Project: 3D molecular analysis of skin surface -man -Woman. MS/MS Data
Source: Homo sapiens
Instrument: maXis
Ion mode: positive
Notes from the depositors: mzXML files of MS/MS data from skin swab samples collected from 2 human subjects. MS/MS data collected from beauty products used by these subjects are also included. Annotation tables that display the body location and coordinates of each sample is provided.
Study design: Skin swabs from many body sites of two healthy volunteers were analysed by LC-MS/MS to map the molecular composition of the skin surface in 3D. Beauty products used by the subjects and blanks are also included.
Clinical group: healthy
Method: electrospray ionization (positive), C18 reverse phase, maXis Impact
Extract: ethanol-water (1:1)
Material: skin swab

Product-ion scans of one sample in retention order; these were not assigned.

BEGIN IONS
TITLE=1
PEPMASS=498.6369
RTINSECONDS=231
139.027 83
194.055 66
221.137 80
243.134 100
301.136 69
346.925 69
351.242 75
433.384 83
442.156 73
449.258 83
459.280 70
491.277 83
496.943 70
496.983 86
END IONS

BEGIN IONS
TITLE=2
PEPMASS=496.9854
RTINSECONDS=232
177.113 63
221.128 74
225.099 67
309.198 71
316.852 69
338.210 67
344.978 64
379.116 69
393.699 67
427.163 66
441.174 66
479.239 100
484.284 91
489.959 64
END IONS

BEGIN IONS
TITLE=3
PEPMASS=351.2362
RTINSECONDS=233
94.077 71
123.008 64
133.108 95
139.079 58
172.985 59
177.004 71
179.118 75
187.108 73
267.010 92
291.157 54
318.090 81
322.149 54
349.160 53
349.192 100
END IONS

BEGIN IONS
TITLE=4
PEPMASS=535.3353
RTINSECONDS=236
177.102 87
179.068 85
221.137 78
265.163 78
279.836 84
287.183 76
345.862 75
357.208 76
406.204 75
458.202 78
460.351 79
528.982 100
531.984 92
533.656 78
END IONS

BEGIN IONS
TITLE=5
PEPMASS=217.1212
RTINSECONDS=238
90.944 82
105.036 69
135.004 71
175.000 100
204.089 100
END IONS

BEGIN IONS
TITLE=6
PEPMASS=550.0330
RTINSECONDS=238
102.067 44
133.087 64
177.110 55
199.128 64
221.140 100
243.152 49
265.158 36
287.177 41
342.064 38
411.898 45
533.287 37
535.611 41
539.010 41
542.996 48
END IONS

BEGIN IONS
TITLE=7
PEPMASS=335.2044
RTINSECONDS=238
143.094 93
156.101 83
204.146 54
215.033 58
240.998 49
241.993 55
271.044 52
276.133 52
277.175 51
279.084 100
288.085 51
301.105 63
317.203 63
333.207 69
END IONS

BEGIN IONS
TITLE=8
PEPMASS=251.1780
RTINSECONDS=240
115.960 100
124.917 51
144.988 69
157.100 65
164.024 88
191.062 78
191.086 72
192.130 75
212.104 60
215.132 52
249.139 49
END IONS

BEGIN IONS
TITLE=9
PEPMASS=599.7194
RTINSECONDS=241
181.049 61
221.134 60
277.075 70
341.236 58
371.172 57
417.160 100
461.257 66
485.300 58
551.334 60
560.191 54
580.355 67
585.231 58
597.404 61
597.440 66
END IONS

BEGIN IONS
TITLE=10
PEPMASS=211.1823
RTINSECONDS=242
122.988 67
125.989 67
131.090 67
133.106 62
135.113 73
137.058 67
149.059 76
168.938 75
175.151 100
188.026 71
195.138 73
209.081 76
209.118 65
209.158 67
END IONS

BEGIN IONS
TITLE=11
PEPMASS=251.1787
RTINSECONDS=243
99.042 54
113.064 54
144.996 52
175.087 51
182.960 50
192.975 38
207.097 54
209.942 45
212.104 65
218.049 61
232.079 48
232.110 60
249.100 40
249.140 100
END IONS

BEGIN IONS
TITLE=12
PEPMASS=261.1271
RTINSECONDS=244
144.989 71
159.964 68
174.989 64
178.895 71
205.251 52
209.844 92
229.157 73
244.125 100
253.305 30
259.073 75
END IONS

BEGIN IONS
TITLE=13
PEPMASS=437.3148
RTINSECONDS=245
95.973 79
113.098 67
149.093 75
151.073 94
161.056 73
176.121 87
177.060 67
196.949 100
247.924 79
288.183 69
293.215 63
417.166 81
435.229 88
435.462 73
END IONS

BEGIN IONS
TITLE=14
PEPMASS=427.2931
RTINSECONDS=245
98.986 78
122.032 68
137.063 76
162.070 88
181.051 75
321.203 75
323.840 71
359.027 68
373.099 100
384.107 95
387.136 75
396.143 76
417.723 76
425.236 68
END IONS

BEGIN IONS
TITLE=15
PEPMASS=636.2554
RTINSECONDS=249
210.098 81
309.205 58
319.194 64
322.038 75
342.097 58
374.973 69
387.136 57
407.235 61
440.145 100
473.176 66
485.094 65
495.126 64
623.360 65
634.690 58
END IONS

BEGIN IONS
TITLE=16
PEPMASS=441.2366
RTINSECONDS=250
147.119 75
193.127 85
254.148 74
269.902 77
278.791 74
339.951 87
354.025 85
357.155 72
383.242 98
384.205 98
386.369 81
393.142 92
407.142 100
439.235 85
END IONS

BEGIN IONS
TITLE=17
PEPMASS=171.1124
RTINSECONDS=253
101.026 100
107.087 41
110.977 45
118.967 49
126.101 45
128.987 51
130.013 66
131.111 47
132.083 41
134.942 36
138.982 46
146.028 33
154.099 42
156.074 55
END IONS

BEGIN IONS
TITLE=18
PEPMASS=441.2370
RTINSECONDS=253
135.002 54
167.040 87
186.007 50
237.106 100
251.067 59
296.979 54
321.231 71
361.104 66
364.139 85
396.234 57
421.269 57
427.233 62
430.130 68
439.224 62
END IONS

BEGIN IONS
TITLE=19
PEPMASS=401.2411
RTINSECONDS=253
155.111 83
161.063 85
205.032 91
213.105 83
222.966 81
228.125 85
235.075 64
319.963 96
331.194 81
336.894 79
337.106 100
380.889 64
381.269 89
385.247 81
END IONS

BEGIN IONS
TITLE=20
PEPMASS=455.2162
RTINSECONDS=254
181.068 43
199.881 47
227.125 46
300.887 51
320.151 42
369.074 48
393.272 62
395.236 46
401.739 54
409.100 47
445.217 60
453.207 100
453.272 66
453.354 46
END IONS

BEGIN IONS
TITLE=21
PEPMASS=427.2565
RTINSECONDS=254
119.047 74
125.098 87
161.066 79
198.104 71
209.006 69
243.105 66
268.165 87
316.962 66
373.230 76
374.168 68
386.119 84
413.204 84
425.154 100
425.198 68
END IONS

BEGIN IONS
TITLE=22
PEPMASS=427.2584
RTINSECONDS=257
117.082 68
127.965 69
145.850 64
227.158 80
276.163 66
311.136 64
343.970 62
346.140 74
356.130 80
378.071 69
385.169 70
425.206 100
425.253 96
425.307 69
END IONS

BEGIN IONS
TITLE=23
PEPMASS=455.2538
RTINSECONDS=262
133.103 77
171.103 67
173.907 66
210.961 69
238.054 71
267.122 71
292.088 78
369.112 69
399.195 70
413.273 67
415.292 73
437.138 77
440.844 69
453.222 100
END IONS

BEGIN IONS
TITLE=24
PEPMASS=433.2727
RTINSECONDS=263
125.097 46
133.044 38
135.993 35
171.111 44
180.081 38
189.111 38
225.882 35
227.130 51
228.140 40
245.137 87
277.172 38
397.213 63
397.737 38
415.230 100
END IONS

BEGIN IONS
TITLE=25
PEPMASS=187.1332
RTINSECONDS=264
84.912 85
118.956 63
142.964 71
143.998 73
145.932 69
147.030 92
147.965 85
172.906 83
179.044 100
185.112 75
END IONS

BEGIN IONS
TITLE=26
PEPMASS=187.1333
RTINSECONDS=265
117.936 58
140.073 56
141.914 67
142.054 47
143.993 48
145.099 65
145.930 100
156.067 57
165.109 61
169.788 54
171.006 47
180.044 66
184.055 80
185.139 47
END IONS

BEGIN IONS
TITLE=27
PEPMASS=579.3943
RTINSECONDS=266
203.084 54
239.123 53
335.190 59
381.227 55
489.065 52
554.492 61
554.806 55
568.987 58
569.314 67
572.709 53
575.805 66
577.186 62
577.332 100
577.479 60
END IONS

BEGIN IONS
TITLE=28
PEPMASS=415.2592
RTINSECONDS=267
121.031 77
135.004 58
181.049 70
200.047 63
227.125 100
232.128 63
293.177 60
323.221 100
377.188 56
395.252 60
397.218 71
399.262 64
413.170 64
413.313 62
END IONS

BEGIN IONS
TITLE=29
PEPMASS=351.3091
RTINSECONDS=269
112.148 66
184.109 77
218.175 75
240.065 70
252.131 38
253.140 51
257.107 74
275.187 55
279.090 79
280.098 75
293.150 81
313.129 100
334.181 64
349.159 70
END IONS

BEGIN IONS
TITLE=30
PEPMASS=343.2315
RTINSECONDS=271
143.111 98
155.027 69
163.070 67
167.107 81
191.062 62
193.119 98
227.185 100
258.062 93
274.067 74
306.206 55
322.713 71
329.336 72
341.214 81
341.258 65
END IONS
